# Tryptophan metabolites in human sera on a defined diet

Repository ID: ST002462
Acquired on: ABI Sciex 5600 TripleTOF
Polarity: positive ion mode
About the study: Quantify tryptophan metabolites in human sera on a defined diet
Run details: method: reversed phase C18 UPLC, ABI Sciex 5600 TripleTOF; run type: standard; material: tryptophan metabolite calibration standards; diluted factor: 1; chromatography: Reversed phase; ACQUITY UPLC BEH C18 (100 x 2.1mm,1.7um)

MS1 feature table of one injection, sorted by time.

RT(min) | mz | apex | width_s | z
7.25 | 352.356 | 1.0e3 | 16 | -
7.25 | 300.181 | 9.3e2 | 28 | -
7.25 | 236.966 | 6.6e2 | 34 | 1
7.25 | 335.166 | 5.7e2 | 41 | -
7.25 | 353.362 | 4.7e2 | 11 | -
7.25 | 142.980 | 3.5e2 | 53 | -
7.25 | 313.181 | 3.5e2 | 18 | -
7.25 | 90.514 | 3.3e2 | 41 | -
7.25 | 392.333 | 3.2e2 | 14 | -
7.25 | 371.148 | 3.2e2 | 30 | -
7.25 | 128.982 | 3.1e2 | 39 | -
7.25 | 149.107 | 3.0e2 | 21 | -
7.25 | 241.280 | 2.8e2 | 25 | -
7.25 | 243.912 | 2.8e2 | 37 | -
7.25 | 140.083 | 2.8e2 | 30 | -
7.25 | 358.246 | 2.8e2 | 14 | -
7.25 | 138.993 | 2.7e2 | 25 | -
7.25 | 172.995 | 2.6e2 | 41 | -
7.25 | 173.097 | 2.6e2 | 37 | -
7.25 | 138.001 | 2.6e2 | 25 | -
7.25 | 218.892 | 2.5e2 | 25 | -
7.25 | 178.103 | 2.5e2 | 18 | -
7.25 | 145.969 | 2.5e2 | 41 | -
7.25 | 393.346 | 2.5e2 | 21 | -
7.25 | 413.319 | 2.5e2 | 16 | -
7.25 | 245.906 | 2.4e2 | 16 | -
7.25 | 140.001 | 2.4e2 | 41 | -
7.25 | 383.341 | 2.4e2 | 28 | -
7.25 | 171.015 | 2.4e2 | 41 | -
7.25 | 101.949 | 2.2e2 | 44 | -
7.28 | 185.134 | 9.2e2 | 14 | -
7.28 | 136.075 | 5.2e2 | 44 | -
7.28 | 69.999 | 4.4e2 | 39 | -
7.32 | 112.966 | 2.8e3 | 41 | -
7.32 | 118.097 | 3.7e2 | 41 | -
7.36 | 128.963 | 8.4e2 | 41 | -
7.36 | 55.011 | 3.2e2 | 28 | -
7.36 | 84.004 | 3.0e2 | 37 | -
7.40 | 130.062 | 3.5e2 | 44 | -
7.44 | 117.969 | 3.4e2 | 53 | -
7.44 | 69.049 | 2.3e2 | 39 | -
7.48 | 143.973 | 7.2e2 | 44 | -
7.48 | 217.130 | 6.2e2 | 44 | -
7.48 | 353.357 | 4.6e2 | 25 | -
7.48 | 97.962 | 3.2e2 | 25 | -
7.48 | 124.099 | 3.2e2 | 39 | -
7.48 | 144.997 | 3.2e2 | 14 | -
7.48 | 155.019 | 3.0e2 | 9 | -
7.48 | 301.182 | 3.0e2 | 16 | -
7.48 | 139.125 | 2.9e2 | 41 | -
7.48 | 223.930 | 2.9e2 | 11 | -
7.48 | 194.139 | 2.8e2 | 21 | -
7.48 | 156.118 | 2.4e2 | 9 | -
7.48 | 215.149 | 2.4e2 | 25 | -
7.48 | 303.919 | 2.3e2 | 14 | -
7.86 | 371.147 | 2.7e2 | 18 | -
7.86 | 391.337 | 2.2e2 | 23 | -
8.28 | 53.017 | 4.5e2 | 14 | -
8.32 | 391.334 | 3.0e2 | 16 | -
8.32 | 205.109 | 3.0e2 | 14 | -
8.32 | 138.994 | 2.7e2 | 18 | -
8.32 | 172.010 | 2.4e2 | 14 | -
8.36 | 213.134 | 2.6e2 | 23 | -
8.40 | 335.167 | 4.7e2 | 21 | -
8.40 | 243.912 | 4.6e2 | 14 | -
8.40 | 313.181 | 3.4e2 | 28 | -
8.40 | 131.981 | 3.0e2 | 37 | -
8.40 | 101.973 | 2.9e2 | 28 | -
8.40 | 110.971 | 2.8e2 | 18 | -
8.40 | 125.976 | 2.8e2 | 21 | -
8.40 | 145.969 | 2.8e2 | 37 | -
8.40 | 262.889 | 2.4e2 | 76 | -
8.51 | 217.982 | 3.1e2 | 7 | -
8.51 | 331.250 | 2.8e2 | 11 | -
8.51 | 184.135 | 2.4e2 | 9 | -
8.59 | 84.003 | 3.1e2 | 21 | -
8.70 | 199.120 | 2.3e2 | 25 | -
8.86 | 335.168 | 8.8e2 | 9 | -
8.86 | 352.356 | 8.1e2 | 11 | 1
8.86 | 220.206 | 3.0e2 | 21 | -
8.86 | 341.136 | 3.0e2 | 23 | -
8.86 | 243.911 | 2.8e2 | 14 | -
8.86 | 371.359 | 2.7e2 | 9 | -
8.86 | 393.346 | 2.5e2 | 18 | -
8.86 | 203.076 | 2.3e2 | 11 | -
8.86 | 237.143 | 2.2e2 | 9 | -
9.09 | 190.954 | 4.3e2 | 32 | -
9.09 | 273.201 | 3.4e2 | 14 | -
9.09 | 222.173 | 3.1e2 | 9 | -
9.09 | 203.076 | 3.0e2 | 11 | -
9.09 | 371.147 | 2.7e2 | 14 | -
9.12 | 241.280 | 2.5e2 | 48 | -
9.16 | 195.934 | 8.1e2 | 44 | -
9.16 | 208.968 | 4.6e2 | 32 | -
9.16 | 275.923 | 2.9e2 | 51 | -
9.16 | 225.985 | 2.9e2 | 25 | -
9.16 | 243.913 | 2.9e2 | 41 | -
9.16 | 391.333 | 2.8e2 | 28 | -
9.16 | 187.081 | 2.5e2 | 25 | -
9.20 | 97.970 | 7.4e2 | 34 | -
